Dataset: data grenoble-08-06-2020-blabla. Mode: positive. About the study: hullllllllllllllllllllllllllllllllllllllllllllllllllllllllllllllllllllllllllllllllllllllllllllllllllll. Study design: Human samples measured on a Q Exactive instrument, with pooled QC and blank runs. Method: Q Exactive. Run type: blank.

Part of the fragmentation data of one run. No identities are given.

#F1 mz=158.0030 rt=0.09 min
55.9352 17
70.9425 4
72.9379 4
78.9976 10
97.0081 41
106.9923 25
111.9686 6
125.0027 100
125.9611 4
128.9509 8
129.9790 4
135.9453 4
146.9613 11
153.9559 6

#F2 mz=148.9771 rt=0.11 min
73.0476 39
91.0579 100
93.0375 52
93.0702 57
107.9065 59
121.0648 54
121.1013 43
131.0490 51
148.9766 76

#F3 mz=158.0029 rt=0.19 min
55.9352 15
72.9378 4
78.9976 10
88.9689 3
97.0080 40
106.9923 25
111.9686 5
125.0027 100
125.9610 4
128.9509 9
129.9791 5
135.9454 5
146.9612 12
153.9558 7

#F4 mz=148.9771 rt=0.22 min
65.0390 50
69.0342 82
73.0475 50
75.0267 93
91.0582 91
93.0371 70
93.0702 100
121.0284 81
121.0652 61
148.9770 62

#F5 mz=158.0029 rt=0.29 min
55.9352 13
70.9425 3
72.9378 4
78.9976 10
97.0080 38
106.9922 24
111.9687 4
125.0026 100
125.9609 3
128.9508 6
129.9788 3
135.9452 4
146.9613 7
153.9557 5

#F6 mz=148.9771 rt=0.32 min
57.0806 44
91.0580 82
93.0700 98
107.9060 68
121.0284 100
121.9668 57
131.0496 54
148.9773 45

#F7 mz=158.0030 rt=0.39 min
55.9352 14
70.9425 3
72.9377 3
78.9977 10
90.9483 3
97.0081 42
106.9923 24
111.9686 4
125.0027 100
128.9509 6
129.9794 3
135.9453 4
146.9613 9
153.9561 5

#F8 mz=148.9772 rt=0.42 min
73.0473 90
79.0550 65
81.0707 72
91.0580 76
121.0286 100
121.9662 75

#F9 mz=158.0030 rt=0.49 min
55.9352 14
70.9426 3
72.9378 4
78.9976 9
90.9481 3
97.0081 40
106.9923 22
111.9686 5
125.0027 100
128.9509 6
129.9791 3
135.9455 3
146.9613 9
153.9559 5

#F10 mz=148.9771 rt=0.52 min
71.0968 58
89.9404 57
91.0584 100
93.0702 89
98.0780 57
103.0550 69
107.9063 88
121.9662 62
125.9612 61
131.0497 69
139.0296 75

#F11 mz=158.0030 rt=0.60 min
55.9352 13
70.9425 3
72.9379 3
78.9976 10
97.0081 39
106.9923 23
111.9688 4
125.0027 100
125.9611 3
128.9509 6
129.9790 3
135.9454 4
146.9613 8
153.9560 5

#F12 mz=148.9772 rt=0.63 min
54.0304 57
75.0270 69
75.0673 54
82.0643 56
91.0579 77
93.0703 70
103.0551 63
107.9062 100
121.0289 97
139.0297 65
148.9774 61

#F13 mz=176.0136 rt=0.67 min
78.9976 10
97.0081 31
106.9923 34
125.0027 100
148.0183 3
158.0028 21
166.0289 3
176.0134 18

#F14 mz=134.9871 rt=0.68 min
55.9352 2
60.9872 3
78.9976 12
97.0080 100
106.9922 6
125.0026 28

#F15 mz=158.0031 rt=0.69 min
78.9977 18
97.0081 38
106.9923 34
125.0027 100
158.0028 2

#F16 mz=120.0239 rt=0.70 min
60.9872 12
68.0693 3
68.9528 12
69.0181 5
78.9310 5
78.9977 18
84.9603 57
97.0081 52
102.0132 5
102.9705 7
120.0238 100

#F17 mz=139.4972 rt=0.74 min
54.9476 3
55.0549 3
56.9655 4
57.9356 24
59.9412 6
68.9527 6
77.9516 7
80.9456 11
97.0654 3
98.9619 4
111.9687 6
112.0394 3
116.9661 17
116.9726 100

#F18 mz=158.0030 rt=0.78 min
55.9352 10
78.9976 11
97.0081 42
106.9923 23
111.9687 3
125.0027 100
128.9509 5
129.9789 2
135.9453 3
146.9613 7
153.9559 4

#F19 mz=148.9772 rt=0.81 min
65.0390 29
84.9600 51
85.0484 36
91.0581 40
93.0375 34
93.0703 54
107.0867 34
119.8364 35
121.0286 67
121.0655 36
121.9662 100
143.9272 60

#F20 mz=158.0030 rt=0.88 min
55.9352 12
72.9378 3
78.9976 9
97.0081 46
106.9922 25
111.9686 4
125.0027 100
125.9612 2
128.9509 6
129.9788 2
135.9455 3
146.9614 7
153.9557 5

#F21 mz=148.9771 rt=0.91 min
56.0746 47
91.0581 56
93.0376 61
93.0703 100
103.0545 51
121.0295 56
121.9664 55
148.9765 72

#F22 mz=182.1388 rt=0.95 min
55.9352 87
56.9429 20
72.9378 48
90.9482 54
105.9352 44
113.9639 63
118.9425 20
123.9451 39
131.9743 27
135.9455 29
141.9587 20
153.9559 24
159.9689 33
163.9401 100

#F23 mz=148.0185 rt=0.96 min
51.9780 28
84.0452 33
87.0445 100
88.0761 73
97.0081 37
98.0398 34
124.0547 30
130.0285 66
138.1594 31

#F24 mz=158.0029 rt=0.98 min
55.9352 12
70.9424 2
72.9378 3
78.9976 10
97.0080 41
106.9922 23
111.9686 4
125.0026 100
125.9611 3
128.9508 7
129.9788 3
135.9453 4
146.9613 9
153.9558 5

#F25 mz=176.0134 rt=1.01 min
55.9352 15
72.9377 4
78.9976 7
97.0081 30
106.9923 29
125.0026 100
125.9611 4
128.9509 14
130.0651 4
135.9453 8
146.9612 18
153.9558 11
158.0027 17
176.0134 22

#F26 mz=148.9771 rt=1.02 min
73.0475 61
76.8708 37
91.0579 100
93.0706 77
107.0858 57
121.0284 97
121.9670 50
139.0293 80
143.9275 56

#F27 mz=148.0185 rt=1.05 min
92.0498 98
120.0450 42
130.0290 100

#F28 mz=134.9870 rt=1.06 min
55.9352 23
60.9872 4
72.9378 12
78.9976 12
79.0550 4
90.9482 9
93.0706 3
97.0080 100
106.9924 5
107.0495 5
107.9508 4
108.9586 4
125.0026 31
125.9611 10

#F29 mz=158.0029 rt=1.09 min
55.9352 11
72.9378 2
78.9976 10
90.9484 2
97.0080 41
106.9923 23
111.9686 4
125.0026 100
125.9609 2
128.9508 7
129.9784 2
135.9452 4
146.9612 8
153.9559 5

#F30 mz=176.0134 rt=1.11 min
55.9352 12
78.9975 7
88.9688 4
97.0081 29
106.9922 28
125.0026 100
125.9611 4
128.9508 11
130.0648 5
135.9453 7
146.9612 17
153.9560 8
158.0029 19
176.0133 22

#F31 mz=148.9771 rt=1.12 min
53.9177 50
73.0471 52
91.0580 100
93.0372 60
93.0701 93
121.0283 84
121.9660 77
133.0151 45
148.9762 52

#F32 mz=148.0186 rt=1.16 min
66.9237 96
69.0371 100
84.0448 83
97.0082 93
120.0446 84

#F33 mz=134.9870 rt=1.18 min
55.9352 30
60.9872 3
71.9300 3
72.9378 12
78.9977 10
90.9482 11
97.0081 100
106.9923 6
107.0494 5
107.0857 3
107.9505 4
108.9585 5
125.0026 26
125.9612 8

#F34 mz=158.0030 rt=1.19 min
55.9352 12
72.9379 3
78.9976 8
90.9483 2
97.0081 40
106.9923 24
111.9687 4
125.0027 100
125.9615 3
128.9507 6
129.9785 2
135.9453 3
146.9612 8
153.9557 5

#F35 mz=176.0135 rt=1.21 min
55.9352 12
78.9976 6
88.9689 4
97.0081 29
106.9923 26
125.0027 100
125.9613 4
128.9508 14
130.0654 4
135.9453 7
146.9614 18
153.9561 10
158.0028 20
176.0135 20

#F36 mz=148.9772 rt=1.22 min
62.0608 72
69.0341 65
73.0473 72
75.0268 76
84.9604 52
91.0578 100
93.0376 56
93.0705 62
121.0288 84
132.8608 44
139.0292 77
141.8538 44
148.9771 59

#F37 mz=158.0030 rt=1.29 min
55.9352 11
72.9379 3
78.9976 10
97.0081 42
106.9923 25
111.9687 3
125.0027 100
125.9612 3
128.9508 6
129.9788 2
135.9454 3
146.9613 7
153.9558 5

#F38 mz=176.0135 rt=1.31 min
55.9352 10
78.9976 8
97.0080 28
106.9923 26
125.0027 100
125.9613 4
128.9508 10
130.0654 4
135.9454 5
146.9612 14
148.0181 3
153.9558 7
158.0027 21
176.0134 20

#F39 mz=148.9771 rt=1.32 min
55.0739 51
81.0709 60
91.0582 51
93.0702 100
105.9635 67
121.0283 94
131.0492 79
148.9762 89

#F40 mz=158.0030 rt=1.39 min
55.9352 9
72.9379 2
78.9976 11
97.0081 39
106.9923 25
125.0027 100
125.9610 2
128.9509 5
135.9454 3
146.9614 6
153.9557 4

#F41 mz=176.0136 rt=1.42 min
55.9352 6
78.9977 6
88.9688 3
90.9481 3
97.0081 29
106.9923 25
125.0027 100
128.9509 11
130.0652 3
135.9453 5
146.9613 14
153.9562 7
158.0028 18
176.0134 18

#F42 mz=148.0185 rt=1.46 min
51.0300 41
67.9578 100
77.1043 41
86.1203 37
97.0081 82
130.0286 65
138.0343 38
148.0189 67

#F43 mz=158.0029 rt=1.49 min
55.9352 9
78.9976 10
97.0081 42
106.9923 26
125.0027 100
128.9508 5
135.9454 2
146.9613 5
153.9559 3

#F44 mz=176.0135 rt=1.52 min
55.9352 7
78.9976 6
90.9480 2
97.0081 30
106.9922 25
125.0027 100
128.9508 9
130.0650 2
135.9454 4
146.9612 10
148.0183 2
153.9559 5
158.0027 18
176.0134 20

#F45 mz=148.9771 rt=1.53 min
63.0952 47
91.0580 100
102.1282 49
121.0284 77
125.9609 55
139.0293 64
143.9270 55
148.9763 94

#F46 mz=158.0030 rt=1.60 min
55.9352 9
72.9378 2
78.9976 11
97.0081 40
106.9922 25
125.0027 100
128.9507 5
135.9453 3
146.9612 6
153.9557 3

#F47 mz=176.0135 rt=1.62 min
55.9352 8
72.9377 2
78.9977 7
97.0080 29
106.9923 27
125.0027 100
125.9612 3
128.9509 9
135.9450 6
146.9612 11
148.0181 3
153.9558 6
158.0028 21
176.0134 18

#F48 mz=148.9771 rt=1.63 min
93.0704 100
148.9770 96

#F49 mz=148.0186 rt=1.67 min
67.9599 79
74.9109 37
82.1157 34
89.0484 32
97.0078 100
97.8914 41
130.0289 69
148.0182 45

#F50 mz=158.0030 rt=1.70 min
55.9352 9
72.9379 2
78.9976 12
97.0081 40
106.9923 24
125.0027 100
128.9508 5
135.9453 3
146.9613 6
153.9557 4

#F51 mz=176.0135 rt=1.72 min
55.9352 10
78.9977 9
90.9482 3
97.0081 27
106.9923 24
125.0027 100
125.9609 3
128.9510 12
135.9452 6
146.9613 15
148.0184 3
153.9558 7
158.0027 18
176.0134 19

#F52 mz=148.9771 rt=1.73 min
62.0832 43
72.9376 45
73.0474 73
81.0703 54
91.0578 100
93.0703 97
100.9451 53
107.9062 85
121.0292 52
148.9778 59

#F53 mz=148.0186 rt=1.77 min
97.0079 100

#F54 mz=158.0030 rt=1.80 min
55.9352 10
72.9378 3
78.9976 10
97.0080 41
106.9923 24
111.9686 3
125.0026 100
128.9509 5
135.9454 3
146.9612 7
153.9559 4

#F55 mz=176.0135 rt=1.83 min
55.9352 11
78.9976 7
88.9689 3
97.0081 29
106.9922 25
125.0026 100
125.9611 4
128.9509 13
130.0652 5
135.9454 5
146.9613 15
153.9560 7
158.0028 19
176.0132 17

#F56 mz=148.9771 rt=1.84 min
91.0580 59
121.0287 100
131.0495 56
139.0294 75
148.9774 46

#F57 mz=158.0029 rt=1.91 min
55.9352 10
72.9379 3
78.9977 10
97.0081 40
106.9923 23
111.9687 3
125.0027 100
125.9613 2
128.9508 5
129.9790 2
135.9450 3
146.9612 6
153.9559 4

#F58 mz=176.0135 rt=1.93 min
55.9352 9
78.9977 6
90.9481 3
97.0080 32
106.9922 28
125.0026 100
125.9611 3
128.9508 10
135.9454 4
146.9612 12
153.9560 6
158.0029 17
158.9610 3
176.0132 20

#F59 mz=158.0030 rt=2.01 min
55.9352 11
70.9426 2
72.9379 2
78.9976 11
97.0081 41
106.9923 23
111.9686 3
125.0027 100
125.9613 3
128.9509 5
129.9790 2
135.9452 3
146.9613 7
153.9560 4

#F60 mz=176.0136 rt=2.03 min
55.9352 11
72.9377 3
78.9976 7
97.0081 29
106.9923 28
125.0027 100
125.9610 3
128.9509 11
130.0651 4
135.9451 5
146.9613 15
153.9560 7
158.0028 17
176.0134 20

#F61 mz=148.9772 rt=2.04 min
58.0162 47
69.0186 86
93.0703 100
103.0544 55
106.9579 53
121.0285 68
143.9262 59
148.9781 53

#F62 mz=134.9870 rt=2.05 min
55.9352 25
72.9378 12
78.9976 12
89.9404 5
90.9482 9
97.0080 100
106.9923 5
107.0494 4
107.0858 3
107.9508 4
108.9585 4
123.9453 3
125.0027 30
125.9610 8

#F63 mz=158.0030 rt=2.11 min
55.9352 10
70.9426 2
72.9377 2
78.9976 10
97.0081 39
106.9923 22
111.9687 3
125.0027 100
125.9609 2
128.9508 5
129.9788 3
135.9455 3
146.9612 6
153.9558 4

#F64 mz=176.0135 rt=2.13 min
55.9353 12
78.9976 7
88.9689 4
97.0081 31
106.9923 31
125.0026 100
125.9607 3
128.9507 11
130.0651 5
135.9453 6
146.9613 14
153.9562 7
158.0028 18
176.0133 20

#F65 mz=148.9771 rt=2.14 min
56.9754 48
69.0193 53
75.0264 71
91.0582 69
92.0938 47
93.0703 73
121.0288 100

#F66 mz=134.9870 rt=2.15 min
55.9352 25
71.9300 3
72.9378 9
78.9976 12
79.0550 4
89.9402 3
90.9482 10
97.0081 100
106.9924 4
107.0498 3
107.9507 3
108.9587 4
125.0027 29
125.9611 9

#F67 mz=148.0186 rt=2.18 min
130.0289 72
138.0338 100

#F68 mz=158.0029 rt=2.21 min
55.9352 12
70.9424 2
72.9379 2
78.9977 9
97.0081 40
106.9923 23
111.9685 3
125.0027 100
125.9613 2
128.9509 6
129.9788 2
135.9451 3
146.9613 8
153.9559 4

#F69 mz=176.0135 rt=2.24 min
55.9352 9
78.9977 8
88.9688 3
97.0080 30
106.9923 25
125.0026 100
125.9612 4
128.9509 13
130.0652 5
135.9453 5
146.9610 17
153.9552 7
158.0025 20
176.0132 17

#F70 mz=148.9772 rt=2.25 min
69.0180 70
91.0580 95
93.0703 100
93.1130 59
107.9064 97
121.0295 56
139.0300 61
143.9272 56
148.9771 98

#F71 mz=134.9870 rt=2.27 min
55.9352 24
72.9378 13
78.9977 10
79.0548 3
89.9402 3
90.9483 10
97.0080 100
106.9921 4
107.0496 4
107.9507 4
108.9585 3
123.9457 4
125.0026 29
125.9609 8

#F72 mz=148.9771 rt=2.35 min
53.0033 42
72.9920 37
75.9686 36
84.9606 40
91.0577 100
93.0375 49
93.0701 56
107.0853 38
121.1018 44

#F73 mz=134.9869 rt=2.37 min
55.9352 24
71.9299 2
72.9379 9
78.9976 11
79.0549 3
90.9482 9
97.0080 100
106.9924 6
107.0493 3
107.0858 3
107.9509 3
108.9585 3
125.0026 26
125.9612 7

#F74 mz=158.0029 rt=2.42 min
55.9352 9
70.9425 2
72.9379 2
78.9976 9
90.9480 2
97.0080 37
106.9923 22
111.9687 3
125.0027 100
128.9507 5
129.9787 2
135.9452 3
146.9613 6
153.9558 5

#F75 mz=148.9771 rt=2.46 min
57.0342 48
73.0477 67
93.0372 100
93.0706 54
121.0287 57
131.0490 72

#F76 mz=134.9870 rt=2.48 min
55.9352 30
72.9378 10
78.9976 12
89.9405 4
90.9482 9
93.0704 3
97.0080 100
106.9923 7
107.0495 3
107.0858 3
107.9506 5
108.9586 4
125.0026 32
125.9611 9

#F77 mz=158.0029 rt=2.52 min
55.9352 11
72.9377 3
78.9977 8
90.9483 2
97.0080 40
106.9922 23
111.9685 3
125.0026 100
125.9610 3
128.9509 6
129.9791 3
135.9452 3
146.9612 6
153.9557 4

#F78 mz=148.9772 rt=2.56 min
70.9312 38
75.0269 55
84.9603 48
91.0579 72
93.0369 77
93.0702 100
121.0285 100
121.0650 63
134.1175 45
139.0293 52
143.9279 63

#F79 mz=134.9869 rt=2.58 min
55.9352 22
71.9299 3
72.9378 11
78.9976 8
79.0549 3
89.9405 2
90.9481 8
97.0080 100
106.9924 5
107.0494 3
107.9506 4
108.9586 4
125.0026 30
125.9610 7

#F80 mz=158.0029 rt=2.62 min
55.9352 12
72.9379 3
78.9975 10
90.9482 3
97.0080 42
106.9922 22
111.9686 4
125.0026 100
125.9612 2
128.9509 5
129.9789 3
135.9452 3
146.9612 6
153.9557 4

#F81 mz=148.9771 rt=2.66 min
73.0474 94
84.9601 100
91.0581 56
93.0373 53
121.0285 89
139.0294 69
143.9269 60

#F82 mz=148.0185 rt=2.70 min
89.0022 43
92.0500 73
120.0442 67
130.0288 100
138.0330 46
148.0177 50

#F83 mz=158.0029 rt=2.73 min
55.9352 10
70.9425 2
72.9378 3
78.9976 11
97.0080 41
106.9923 23
111.9686 3
125.0026 100
128.9509 5
129.9788 3
135.9451 3
146.9612 7
153.9558 4
158.0030 2

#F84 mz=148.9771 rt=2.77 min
51.0558 43
73.0473 71
84.9603 79
91.0580 100
93.0368 69
93.0704 57
121.0292 52
121.0654 51
139.0297 55

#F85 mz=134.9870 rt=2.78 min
55.9352 19
60.9872 3
72.9378 9
78.9976 13
90.9482 9
97.0081 100
106.9923 4
107.0495 2
107.0858 2
107.9508 3
108.9587 3
125.0026 29
125.9609 7

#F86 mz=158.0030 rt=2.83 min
55.9352 9
72.9379 2
78.9976 10
97.0080 39
106.9923 23
111.9685 3
125.0027 100
125.9610 3
128.9509 5
129.9791 2
135.9453 2
146.9612 6
153.9558 3

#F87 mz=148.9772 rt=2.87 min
73.0474 95
84.9600 100
91.0578 79
93.0374 64
93.0700 88
103.0543 61
121.0285 76

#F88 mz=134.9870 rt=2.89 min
55.9352 16
60.9872 2
72.9378 7
78.9977 12
79.0548 2
90.9482 7
97.0081 100
106.9922 5
107.9506 3
108.9586 2
125.0027 28
125.9612 5

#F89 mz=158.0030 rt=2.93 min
53.0394 2
55.9352 9
70.9423 2
72.9379 3
78.9976 10
97.0080 40
106.9923 23
111.9686 3
125.0026 100
125.9616 2
128.9510 4
135.9453 2
146.9614 7
153.9557 3

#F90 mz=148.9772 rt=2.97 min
53.0397 48
69.0343 100
73.0475 79
75.0274 46
84.9601 97
91.0579 74
93.0374 56
93.0703 86
121.0283 81

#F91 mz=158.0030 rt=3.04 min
53.0394 3
55.9352 9
70.9424 2
72.9379 2
78.9976 11
97.0081 45
106.9923 23
111.9687 3
125.0027 100
128.9507 4
129.9789 3
135.9454 3
146.9612 7
153.9556 4
